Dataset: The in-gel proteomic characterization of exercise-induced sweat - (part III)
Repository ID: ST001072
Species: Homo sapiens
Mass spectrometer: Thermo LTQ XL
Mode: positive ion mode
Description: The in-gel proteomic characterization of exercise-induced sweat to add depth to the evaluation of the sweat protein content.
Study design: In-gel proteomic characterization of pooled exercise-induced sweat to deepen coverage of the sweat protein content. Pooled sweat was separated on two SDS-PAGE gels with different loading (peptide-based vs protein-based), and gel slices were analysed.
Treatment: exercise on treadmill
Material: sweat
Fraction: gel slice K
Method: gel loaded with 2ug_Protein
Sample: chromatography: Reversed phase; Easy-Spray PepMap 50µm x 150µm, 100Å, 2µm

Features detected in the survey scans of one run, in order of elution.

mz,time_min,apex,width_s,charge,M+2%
562.895,7.84,1.6e5,331,-,-
540.914,7.84,1.4e5,287,-,-
557.940,7.84,8.5e4,309,-,-
653.922,8.23,3.4e5,309,-,-
658.877,8.23,1.2e5,317,-,-
539.930,8.35,2.8e5,317,-,-
827.894,8.74,1.6e5,294,-,-
950.812,8.74,7.0e4,324,-,-
1194.831,9.39,6.8e4,256,-,-
906.849,9.64,8.8e4,271,-,-
671.934,9.64,7.1e4,309,-,-
809.883,9.77,2.2e5,287,-,-
1238.779,10.04,8.2e4,264,-,-
966.828,10.16,2.3e5,241,1,-
1062.810,10.29,1.6e5,256,-,-
1097.847,10.29,1.4e5,256,-,-
832.849,10.29,9.1e4,287,-,-
810.866,10.42,3.0e5,287,-,-
1102.802,10.42,1.5e5,256,1,35
1140.800,10.42,1.4e5,233,1,-
1193.830,10.55,2.9e5,264,-,-
696.875,10.55,1.3e5,241,-,-
829.888,10.55,8.9e4,302,-,-
1546.726,10.55,7.7e4,210,1,57
872.842,10.55,6.6e4,241,-,-
792.856,10.68,1.2e5,249,-,-
1079.835,10.68,8.0e4,264,-,-
1412.749,10.68,7.0e4,218,-,-
1463.783,10.81,1.4e5,241,1,-
1114.874,10.81,1.2e5,264,-,-
870.846,10.81,1.2e5,241,-,-
1642.709,10.81,8.1e4,218,-,-
1654.781,10.81,7.5e4,194,1,-
1006.820,10.81,6.6e4,256,-,-
1367.801,10.94,1.9e5,225,1,-
1236.781,10.94,1.8e5,225,-,-
1372.756,10.94,1.5e5,233,-,-
1276.774,10.94,9.4e4,218,-,-
1314.772,10.94,7.5e4,164,1,-
1541.774,10.94,6.7e4,164,1,57
1410.753,11.07,1.1e5,171,-,-
1506.733,11.07,9.6e4,195,1,89
1253.809,11.07,9.4e4,233,-,-
1384.828,11.07,8.9e4,241,1,52
1389.783,11.07,6.7e4,218,1,39
1198.785,11.21,1.5e5,272,1,21
983.855,11.21,1.4e5,256,-,-
968.824,11.21,1.2e5,309,-,-
1215.811,11.21,1.1e5,286,-,-
1332.762,11.21,1.0e5,218,1,-
1637.754,11.21,9.5e4,179,1,40
1773.729,11.21,7.0e4,187,1,55
1360.869,11.21,6.9e4,279,-,-
1099.843,11.21,6.7e4,294,-,-
1324.849,11.33,5.5e5,279,1,16
1594.802,11.33,2.3e5,248,1,27
1599.757,11.33,1.2e5,241,1,42
1498.820,11.33,1.1e5,241,-,-
1119.829,11.33,8.9e4,264,-,-
1768.773,11.33,6.9e4,194,1,51
923.876,11.47,3.6e5,302,1,-
1503.776,11.47,9.4e4,225,1,47
1468.737,11.47,8.3e4,248,-,-
1864.756,11.47,8.1e4,148,1,41
1480.810,11.47,8.1e4,210,1,-
1329.804,11.60,3.5e5,271,1,19
828.877,11.60,3.1e5,294,-,-
1210.856,11.60,1.4e5,279,-,-
1334.760,11.60,1.2e5,294,1,-
927.847,11.60,8.9e4,302,-,-
1616.786,11.60,6.9e4,155,1,40
670.949,11.85,3.5e5,317,-,-
1054.895,11.85,2.9e5,286,1,14
928.831,11.85,2.7e5,309,-,-
946.840,11.85,1.6e5,302,-,-
1059.851,11.85,1.0e5,301,-,-
1041.840,11.85,9.3e4,302,1,-
784.941,11.98,2.8e5,317,1,5
556.956,11.98,1.4e5,317,-,-
801.968,11.98,1.1e5,92,-,-
789.897,11.98,8.5e4,331,-,-
945.858,11.98,8.0e4,302,-,-
692.930,12.11,7.3e4,161,-,-
675.904,12.24,2.0e5,138,-,-
806.923,12.24,1.2e5,115,-,-
579.922,12.24,6.7e4,115,-,-
680.859,12.36,1.3e5,166,1,-
811.876,12.36,8.7e4,346,-,-
1086.787,12.48,6.6e4,98,-,-
696.412,14.86,1.6e5,82,1,8
772.331,16.20,1.4e5,46,3,-
658.421,16.58,7.4e4,66,1,-
614.457,16.70,5.5e5,66,1,-
636.439,16.70,2.2e5,58,1,8
729.459,16.83,9.6e4,145,1,-
560.302,17.19,7.6e4,140,1,-
679.386,17.30,5.8e5,139,-,-
559.292,17.43,1.2e5,161,-,-
538.313,17.43,7.3e4,161,1,-
767.271,17.55,9.4e4,169,1,12
497.317,17.55,7.0e4,125,1,-
673.285,17.55,6.9e4,169,-,-
680.389,17.67,2.2e5,125,1,-
701.368,17.67,9.6e4,139,-,-
515.328,17.80,2.1e6,195,1,-
758.892,17.80,1.1e5,52,2,-
400.265,17.80,6.6e4,139,-,-
537.310,17.92,3.6e5,169,-,-
886.495,18.05,8.0e4,121,1,-
623.346,18.05,7.3e4,151,1,-
599.276,18.30,9.1e4,94,1,-
402.244,18.30,9.0e4,180,1,-
486.363,18.42,8.1e4,121,-,-
698.367,18.65,1.1e5,107,1,-
679.639,18.78,2.1e5,22,3,-
553.006,19.02,9.0e4,28,-,-
564.765,19.31,1.3e7,48,2,-
513.312,19.31,7.8e6,48,1,-
1128.525,19.31,7.3e6,33,1,20
814.402,19.31,4.7e6,48,1,9
885.439,19.31,3.4e6,48,1,12
628.339,19.31,2.4e6,48,1,6
757.381,19.31,1.4e6,48,1,9
1150.506,19.31,1.0e6,41,-,-
575.756,19.31,7.7e5,56,2,-
676.385,19.31,7.6e5,115,1,8
416.260,19.31,7.5e5,48,1,-
555.760,19.31,7.2e5,48,-,-
1152.479,19.31,6.3e5,41,-,-
576.744,19.31,5.7e5,56,2,-
496.286,19.31,5.5e5,48,-,-
999.482,19.31,4.9e5,41,1,-
587.735,19.31,3.7e5,56,2,-
583.738,19.31,3.6e5,71,-,-
1166.472,19.31,3.6e5,41,-,-
1010.450,19.31,3.4e5,48,1,-
354.140,19.31,3.3e5,48,1,-
601.364,19.31,3.0e5,166,1,7
443.223,19.31,2.8e5,63,2,-
1174.462,19.31,2.4e5,33,1,-
556.267,19.31,2.2e5,41,-,-
372.150,19.31,2.2e5,42,-,-
359.239,19.31,2.1e5,41,-,-
616.218,19.31,2.1e5,56,-,-
796.392,19.31,2.1e5,41,-,-
739.370,19.31,2.0e5,64,-,-
556.751,19.31,1.7e5,58,-,-
1182.441,19.31,1.6e5,35,-,-
594.730,19.31,1.6e5,64,2,-
595.717,19.31,1.5e5,56,-,-
483.181,19.31,1.5e5,56,-,-
547.245,19.31,1.4e5,42,2,-
611.312,19.31,1.3e5,48,-,-
1188.454,19.31,1.2e5,33,-,-
399.234,19.31,1.2e5,41,-,-
587.249,19.31,1.1e5,64,-,-
581.182,19.31,1.1e5,48,1,-
546.755,19.31,1.1e5,35,-,-
466.155,19.31,9.5e4,56,-,-
1140.018,19.31,9.3e4,27,-,-
965.428,19.31,9.1e4,48,-,-
517.334,19.31,7.5e4,33,-,-
761.370,19.31,6.9e4,172,-,-
599.193,19.37,1.3e5,42,-,-
591.724,19.37,1.1e5,50,1,-
483.218,19.37,6.8e4,27,2,-
598.726,19.47,1.4e5,48,1,-
742.341,19.47,9.1e4,159,1,-
1204.423,19.47,8.3e4,35,-,-
584.240,19.58,1.5e5,71,-,-
964.481,19.58,1.5e5,34,1,-
601.764,19.58,7.2e4,29,-,-
777.666,20.79,1.3e5,28,3,-
782.339,20.91,3.7e5,30,3,-
689.976,20.91,8.2e4,22,-,-
846.345,21.03,1.2e5,157,-,-
571.773,21.28,4.6e5,30,2,-
1142.540,21.28,2.1e5,30,1,-
828.418,21.28,1.8e5,37,1,-
899.455,21.28,1.5e5,30,-,-
975.387,21.28,8.4e4,127,1,-
1045.560,21.41,1.3e6,42,1,16
523.283,21.41,5.5e5,30,2,-
943.065,21.41,5.3e5,23,3,-
758.412,21.41,4.8e5,23,1,-
932.476,21.41,3.5e5,30,1,-
661.360,21.41,2.5e5,30,-,-
845.444,21.41,2.2e5,23,-,-
379.710,21.41,2.1e5,37,-,-
590.323,21.41,1.7e5,34,-,-
1414.095,21.41,1.2e5,23,-,-
423.226,21.41,9.1e4,51,-,-
466.997,21.54,1.0e5,64,1,-
679.639,21.78,9.6e6,21,3,-
870.388,21.78,2.9e6,36,2,-
576.227,21.78,1.7e6,26,1,-
1168.990,21.78,9.2e5,21,1,-
717.981,21.78,7.6e5,28,3,-
456.207,21.78,6.5e5,26,-,-
549.751,21.78,6.1e5,21,-,-
